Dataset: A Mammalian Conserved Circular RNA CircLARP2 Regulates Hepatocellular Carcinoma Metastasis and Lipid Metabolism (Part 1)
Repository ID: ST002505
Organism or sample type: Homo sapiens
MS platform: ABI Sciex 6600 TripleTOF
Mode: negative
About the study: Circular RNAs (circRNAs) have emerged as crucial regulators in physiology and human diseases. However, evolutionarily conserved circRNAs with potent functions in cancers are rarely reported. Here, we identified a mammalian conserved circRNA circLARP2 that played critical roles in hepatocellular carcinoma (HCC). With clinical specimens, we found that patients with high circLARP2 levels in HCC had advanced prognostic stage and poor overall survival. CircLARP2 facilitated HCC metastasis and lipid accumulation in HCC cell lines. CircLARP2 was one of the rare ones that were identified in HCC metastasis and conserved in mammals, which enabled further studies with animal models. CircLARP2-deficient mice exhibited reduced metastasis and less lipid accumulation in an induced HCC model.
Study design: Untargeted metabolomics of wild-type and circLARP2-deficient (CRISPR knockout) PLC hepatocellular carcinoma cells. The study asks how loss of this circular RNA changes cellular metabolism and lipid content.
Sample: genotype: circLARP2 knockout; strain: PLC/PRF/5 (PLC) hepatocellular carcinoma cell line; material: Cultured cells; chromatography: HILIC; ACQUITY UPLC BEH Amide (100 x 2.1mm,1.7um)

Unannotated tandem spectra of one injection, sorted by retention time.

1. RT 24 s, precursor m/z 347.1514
strong (>30%): 337.212 337.057 265.146 96.960
weak (<5%): 293.176 79.956

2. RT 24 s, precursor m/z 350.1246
strong (>30%): 265.146
medium (5-30%): 337.204 96.960 61.991
weak (<5%): 347.227 266.145

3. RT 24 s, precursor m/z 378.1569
strong (>30%): 293.181 79.959
medium (5-30%): 353.196 353.056 353.035 294.180 293.203 277.009 266.154 96.958 93.035 61.989

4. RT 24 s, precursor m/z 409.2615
strong (>30%): 409.258 381.227
medium (5-30%): 377.242 255.230 152.989 96.965

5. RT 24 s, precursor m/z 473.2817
strong (>30%): 473.279

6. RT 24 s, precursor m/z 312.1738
strong (>30%): 309.171
medium (5-30%): 312.176 96.960
weak (<5%): 265.146

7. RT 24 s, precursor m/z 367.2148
strong (>30%): 367.210 96.958
medium (5-30%): 312.166 309.166
weak (<5%): 323.288 312.190 293.176 283.106 266.145 239.071 199.165 194.934 187.041 126.905 122.980 116.926 98.958 79.954 59.015

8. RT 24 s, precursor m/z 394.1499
strong (>30%): 367.220 309.181
medium (5-30%): 367.188 310.173 266.154 96.961
weak (<5%): 368.217 337.036 312.171 293.169 273.096 156.995 143.905 79.956 61.992

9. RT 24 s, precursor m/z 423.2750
strong (>30%): 409.255 339.202 255.228
medium (5-30%): 410.256 409.201 377.240 341.200 341.189 338.191 338.061 325.183 311.161 309.181 265.144 256.233 152.982 96.960 82.963 80.965 79.954 61.986

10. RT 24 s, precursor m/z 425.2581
strong (>30%): 425.253
medium (5-30%): 96.962
weak (<5%): 423.288 340.204 339.196

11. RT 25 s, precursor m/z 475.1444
strong (>30%): 453.301 425.259 265.151 187.041 187.008
medium (5-30%): 454.291 453.322 453.277 393.034 389.136 375.027 353.188 339.184 309.176 193.087 188.042 188.013 188.003 126.902 107.054 96.958 94.925

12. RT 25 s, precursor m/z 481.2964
strong (>30%): 481.291 475.280
medium (5-30%): 397.227 187.006 96.964
weak (<5%): 475.237 475.225 475.213 423.282 399.226 381.227 339.196 61.991

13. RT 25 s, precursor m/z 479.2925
strong (>30%): 469.286
medium (5-30%): 479.296 470.291 425.265 397.230 96.958
weak (<5%): 339.199 116.930

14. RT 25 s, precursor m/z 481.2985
strong (>30%): 481.297
medium (5-30%): 397.227 96.961
weak (<5%): 479.788 479.351 479.302 479.274 479.225 479.206 470.279 469.283 445.253 425.276 425.256 424.170 399.226 397.132 393.190 341.195 340.194 339.209 339.189 325.181 311.154 146.970 79.959 61.989

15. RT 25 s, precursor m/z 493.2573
strong (>30%): 493.264 283.113
medium (5-30%): 489.255 485.285 325.181 96.962
weak (<5%): 491.714 489.274 265.146 116.930

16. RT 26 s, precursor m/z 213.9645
strong (>30%): 134.009
medium (5-30%): 150.001 132.044 57.977
weak (<5%): 108.020

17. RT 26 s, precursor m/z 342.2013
strong (>30%): 339.199
medium (5-30%): 342.202 183.014

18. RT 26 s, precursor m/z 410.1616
strong (>30%): 339.194 325.183
medium (5-30%): 342.197 326.185 61.991

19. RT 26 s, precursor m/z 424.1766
strong (>30%): 339.199 325.186
medium (5-30%): 410.256 361.147 342.200 340.194 326.188 96.961 61.988
weak (<5%): 410.273 312.168 183.018

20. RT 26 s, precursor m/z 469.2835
strong (>30%): 469.283
medium (5-30%): 339.202
weak (<5%): 425.259 340.199 326.185 325.183 96.961

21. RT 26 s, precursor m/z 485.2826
strong (>30%): 485.282
medium (5-30%): 469.277
weak (<5%): 483.751 470.288 425.256 277.140

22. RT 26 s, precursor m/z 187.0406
strong (>30%): 115.023
medium (5-30%): 107.052 43.001

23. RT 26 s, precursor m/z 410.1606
strong (>30%): 325.181
medium (5-30%): 349.209
weak (<5%): 349.251 326.185 61.990

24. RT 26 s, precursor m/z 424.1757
strong (>30%): 417.198 339.199
medium (5-30%): 325.183 96.961 61.986
weak (<5%): 418.198 361.136 340.191 326.198 326.180

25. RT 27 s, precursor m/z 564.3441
strong (>30%): 564.342
weak (<5%): 441.248 41.998

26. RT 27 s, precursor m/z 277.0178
strong (>30%): 93.036
medium (5-30%): 277.016 205.160 197.065 80.967

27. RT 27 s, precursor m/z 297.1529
strong (>30%): 297.150
medium (5-30%): 184.023 183.010
weak (<5%): 198.036 170.002 93.032

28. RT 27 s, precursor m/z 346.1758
strong (>30%): 297.154
medium (5-30%): 266.083 183.016
weak (<5%): 184.017 41.997

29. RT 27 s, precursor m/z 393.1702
strong (>30%): 311.173
medium (5-30%): 346.162 312.176 309.166 297.145 266.085 96.961
weak (<5%): 325.173 183.004 180.891 156.995 152.987 59.011

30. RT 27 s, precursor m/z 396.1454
strong (>30%): 311.161
weak (<5%): 393.266 393.249 339.186 312.161 309.169 186.045 96.961 61.993

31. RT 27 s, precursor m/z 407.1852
strong (>30%): 325.181 311.168
medium (5-30%): 397.221

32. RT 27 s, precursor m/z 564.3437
strong (>30%): 564.342
weak (<5%): 41.998

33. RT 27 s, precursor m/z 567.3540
strong (>30%): 564.339
medium (5-30%): 567.347 565.344

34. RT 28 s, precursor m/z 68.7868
strong (>30%): 68.997

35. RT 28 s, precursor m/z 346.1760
strong (>30%): 346.173 266.083 248.973 93.035 41.999
medium (5-30%): 277.016 205.150 197.067 194.915 131.040 85.003 80.967 80.958 79.956 79.949 61.985

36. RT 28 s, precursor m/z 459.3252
strong (>30%): 459.325
weak (<5%): 309.181 187.039 126.900

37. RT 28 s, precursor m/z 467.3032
strong (>30%): 467.300
medium (5-30%): 459.322 96.958
weak (<5%): 460.340 460.313 459.271 457.862 347.214 325.173 119.947 112.984 98.955 79.954

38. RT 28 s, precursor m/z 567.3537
strong (>30%): 567.357 473.279
medium (5-30%): 467.300
weak (<5%): 565.541 508.278 474.310 474.282

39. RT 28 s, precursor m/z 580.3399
strong (>30%): 580.346 567.350
medium (5-30%): 567.213 473.276 362.176 359.179 346.175
weak (<5%): 524.276 523.250 508.281 485.273 467.313 459.322 366.036 365.051 365.034 359.189 347.400 347.180 306.096 233.156 221.147 220.155 220.137 187.004 41.998

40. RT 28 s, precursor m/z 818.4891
strong (>30%): 580.340 564.342
medium (5-30%): 567.354 565.344 346.180
weak (<5%): 581.328 359.184 346.154
